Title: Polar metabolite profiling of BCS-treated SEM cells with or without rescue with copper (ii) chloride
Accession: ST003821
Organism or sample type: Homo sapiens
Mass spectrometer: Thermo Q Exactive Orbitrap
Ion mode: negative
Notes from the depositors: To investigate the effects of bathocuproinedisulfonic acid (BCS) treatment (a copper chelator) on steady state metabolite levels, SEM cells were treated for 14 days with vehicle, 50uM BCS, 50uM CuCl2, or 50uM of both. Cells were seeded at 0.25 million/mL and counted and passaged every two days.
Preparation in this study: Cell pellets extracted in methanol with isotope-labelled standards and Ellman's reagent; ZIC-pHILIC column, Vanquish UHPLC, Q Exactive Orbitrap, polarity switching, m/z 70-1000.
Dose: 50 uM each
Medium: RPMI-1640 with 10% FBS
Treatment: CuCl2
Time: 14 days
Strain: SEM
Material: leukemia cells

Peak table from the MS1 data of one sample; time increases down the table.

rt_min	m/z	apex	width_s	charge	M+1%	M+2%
8.15	101.004	4.8e5	7	-	-	-
8.15	164.016	4.4e5	13	-	-	-
8.15	418.996	2.8e5	7	-	-	-
8.15	261.061	2.8e5	3	-	-	-
8.15	233.154	2.5e5	4	-	-	-
8.15	489.054	2.2e5	6	-	-	-
8.15	233.047	2.2e5	10	-	-	-
8.15	242.176	2.0e5	4	-	-	-
8.15	258.023	1.7e5	3	-	-	-
8.17	355.034	2.9e5	7	-	-	-
8.17	299.062	2.0e6	13	1	11	-
8.17	301.078	1.8e6	11	-	-	-
8.17	343.034	1.8e6	6	1	11	-
8.17	341.018	1.4e6	6	1	15	-
8.17	353.070	8.8e5	8	-	-	-
8.17	421.011	5.8e5	6	-	-	-
8.17	325.024	5.2e5	4	-	-	-
8.17	307.002	3.1e5	13	-	-	-
8.17	308.918	2.6e5	5	-	-	-
8.17	312.072	2.5e5	9	-	-	-
8.17	367.100	2.2e5	11	-	-	-
8.17	367.029	2.1e5	10	-	-	-
8.19	309.026	3.5e5	12	-	-	-
8.19	391.001	2.5e5	9	-	-	-
8.19	295.013	2.4e5	7	-	-	-
8.19	459.044	1.8e5	6	-	-	-
8.19	431.054	1.3e5	6	-	-	-
8.20	117.019	1.9e6	15	-	-	-
8.20	313.023	1.8e6	9	1	9	-
8.20	71.014	8.2e5	12	-	-	-
8.20	181.072	8.0e5	15	-	-	-
8.20	222.999	4.8e5	4	-	-	-
8.20	396.023	2.1e5	11	-	-	-
8.20	230.986	2.1e5	4	-	-	-
8.20	461.061	2.1e5	6	-	-	-
8.20	283.046	1.9e5	3	-	-	-
8.22	378.067	3.0e5	12	-	-	-
8.22	589.076	1.0e5	21	-	-	-
8.22	134.271	4.5e5	7	-	-	-
8.22	321.045	4.5e5	13	-	-	-
8.22	135.795	4.2e5	12	-	-	-
8.22	138.986	3.7e5	6	-	-	-
8.25	134.988	2.0e6	9	-	-	-
8.25	263.058	1.9e6	7	1	10	-
8.25	164.985	1.5e6	9	-	-	-
8.25	185.009	9.5e5	10	-	-	-
8.25	322.997	8.6e5	16	-	-	-
8.25	132.868	8.5e5	41	-	-	-
8.25	135.039	7.5e5	10	-	-	-
8.25	136.892	5.9e5	18	-	-	-
8.25	135.019	4.7e5	6	-	-	-
8.25	185.969	2.9e5	10	-	-	-
8.25	348.055	2.9e5	4	-	-	-
8.25	301.057	2.5e5	10	-	-	-
8.25	534.024	2.5e5	7	-	-	-
8.25	247.027	2.3e5	4	-	-	-
8.25	233.047	2.1e5	9	-	-	-
8.25	395.082	1.9e5	9	-	-	-
8.25	567.050	1.9e5	4	-	-	-
8.25	393.067	1.9e5	7	-	-	-
8.25	345.067	1.7e5	4	-	-	-
8.25	641.018	1.7e5	9	-	-	-
8.26	643.006	1.8e5	7	-	-	-
8.27	316.991	1.4e6	8	-	-	-
8.27	101.004	6.6e5	6	-	-	-
8.27	155.993	4.6e5	27	-	-	-
8.27	273.073	2.4e5	5	-	-	-
8.27	458.068	2.3e5	3	-	-	-
8.27	236.049	2.3e5	6	-	-	-
8.27	342.980	1.8e5	12	-	-	-
8.27	387.058	1.6e5	9	-	-	-
8.29	277.037	1.2e6	12	-	-	-
8.29	229.035	1.7e6	9	-	-	-
8.29	331.067	1.5e6	8	1	14	-
8.29	152.989	7.6e5	15	-	-	-
8.29	246.057	6.9e5	11	-	-	-
8.29	325.095	5.5e5	7	-	-	-
8.29	355.105	4.8e5	6	-	-	-
8.29	249.042	3.7e5	9	-	-	-
8.29	305.052	3.2e5	21	-	-	-
8.29	248.054	3.0e5	9	-	-	-
8.29	319.994	3.0e5	8	-	-	-
8.29	303.036	3.0e5	13	-	-	-
8.29	244.046	2.6e5	7	-	-	-
8.29	512.041	2.5e5	9	-	-	-
8.29	391.089	1.8e5	3	-	-	-
8.29	329.153	1.6e5	9	-	-	-
8.29	309.984	1.6e5	4	-	-	-
8.29	359.063	1.5e5	20	-	-	-
8.29	383.027	1.5e5	5	-	-	-
8.29	292.965	1.5e5	6	-	-	-
8.29	355.069	1.5e5	6	-	-	-
8.29	401.123	1.5e5	10	-	-	-
8.29	324.001	1.3e5	15	-	-	-
8.29	233.031	1.3e5	4	-	-	-
8.29	556.007	1.3e5	7	-	-	-
8.29	529.997	1.2e5	7	-	-	-
8.31	326.073	8.7e5	10	-	-	-
8.31	257.030	5.4e5	11	-	-	-
8.31	286.003	4.7e5	6	-	-	-
8.31	263.041	3.5e5	21	-	-	-
8.31	353.090	3.3e5	8	-	-	-
8.31	379.069	3.2e5	6	-	-	-
8.31	324.099	1.7e5	7	-	-	-
8.31	394.923	1.5e5	44	-	-	-
8.31	398.965	1.3e5	7	-	-	-
8.32	239.004	2.0e6	6	-	-	-
8.32	71.014	1.8e6	4	-	-	-
8.32	217.049	1.4e6	10	-	-	-
8.32	165.048	1.3e6	7	-	-	-
8.32	99.009	8.2e5	7	-	-	-
8.32	247.046	7.8e5	16	-	-	-
8.32	199.982	6.4e5	16	-	-	-
8.32	238.007	6.0e5	6	-	-	-
8.32	163.032	5.1e5	7	-	-	-
8.32	289.057	5.0e5	7	-	-	-
8.32	219.046	5.0e5	9	-	-	-
8.32	212.002	4.9e5	19	-	-	-
8.32	268.018	4.2e5	7	-	-	-
8.32	72.993	3.2e5	15	-	-	-
8.32	229.959	3.0e5	6	-	-	-
8.32	285.025	2.9e5	15	-	-	-
8.32	322.047	2.6e5	13	-	-	-
8.32	266.002	2.2e5	6	-	-	-
8.32	159.030	2.1e5	18	-	-	-
8.32	243.051	2.0e5	10	-	-	-
8.32	243.028	1.8e5	3	-	-	-
8.32	317.994	1.8e5	9	-	-	-
8.32	265.057	1.7e5	10	-	-	-
8.32	242.176	1.5e5	4	-	-	-
8.32	561.988	1.5e5	9	-	-	-
8.32	351.978	1.3e5	3	-	-	-
8.32	285.956	1.3e5	6	-	-	-
8.32	366.970	1.2e5	19	-	-	-
8.32	427.939	1.1e5	4	-	-	-
8.32	327.037	1.1e5	3	-	-	-
8.32	444.974	1.0e5	4	-	-	-
8.34	235.046	1.8e6	11	-	-	-
8.34	234.062	3.7e5	8	-	-	-
8.34	470.115	1.4e5	4	-	-	-
8.34	269.014	1.9e6	6	1	5	-
8.34	333.063	1.9e6	7	-	-	-
8.34	173.009	1.8e6	10	-	-	-
8.34	118.051	1.7e6	12	-	-	-
8.34	193.035	1.3e6	9	-	-	-
8.34	381.079	1.3e6	6	1	15	-
8.34	217.035	1.3e6	18	-	-	-
8.34	229.977	1.2e6	16	-	-	-
8.34	92.928	1.0e6	10	-	-	-
8.34	226.013	8.9e5	7	-	-	-
8.34	249.025	8.3e5	9	-	-	-
8.34	266.998	7.8e5	6	-	-	-
8.34	207.051	7.7e5	9	-	-	-
8.34	354.068	7.6e5	6	-	-	-
8.34	100.040	7.4e5	9	-	-	-
8.34	119.035	7.3e5	9	-	-	-
8.34	291.072	7.0e5	10	-	-	-
8.34	94.925	6.8e5	10	-	-	-
8.34	396.970	6.8e5	13	-	-	-
8.34	216.051	6.8e5	7	-	-	-
8.34	141.031	6.6e5	6	-	-	-
8.34	179.056	6.3e5	7	-	-	-
8.34	351.094	6.2e5	6	1	16	-
8.34	130.015	5.8e5	9	-	-	-
8.34	205.035	5.6e5	7	-	-	-
8.34	261.061	5.6e5	8	-	-	-
8.34	208.935	5.5e5	6	-	-	-
8.34	201.041	5.5e5	19	-	-	-
8.34	262.057	4.8e5	5	-	-	-
8.34	142.999	4.8e5	9	-	-	-
8.34	144.030	4.5e5	9	-	-	-
8.34	201.017	4.2e5	6	-	-	-
8.34	172.025	3.9e5	7	-	-	-
8.34	187.025	3.7e5	7	-	-	-
8.34	356.084	3.6e5	4	-	-	-
8.34	276.041	3.6e5	12	-	-	-
8.34	317.088	3.5e5	4	-	-	-
8.34	262.074	3.3e5	4	-	-	-
8.34	185.057	3.3e5	6	-	-	-
8.34	307.067	3.1e5	7	-	-	-
8.34	213.982	3.1e5	22	-	-	-
8.34	273.061	3.0e5	18	-	-	-
8.34	275.041	2.8e5	10	-	-	-
8.34	320.080	2.7e5	5	-	-	-
8.34	347.062	2.6e5	9	-	-	-
8.34	141.019	2.5e5	9	-	-	-
8.34	273.025	2.3e5	10	-	-	-
8.34	136.863	2.2e5	16	-	-	-
8.34	345.047	2.1e5	8	-	-	-
8.34	116.035	2.1e5	9	-	-	-
8.34	403.556	1.9e5	11	-	-	-
8.34	458.040	1.9e5	3	-	-	-
8.34	233.155	1.8e5	6	-	-	-
8.34	261.073	1.8e5	9	-	-	-
8.34	211.025	1.8e5	13	-	-	-
8.34	377.073	1.8e5	15	-	-	-
8.34	338.016	1.5e5	17	-	-	-
8.34	465.069	1.4e5	15	-	-	-
8.34	317.051	1.4e5	22	-	-	-
8.34	248.078	1.4e5	4	-	-	-
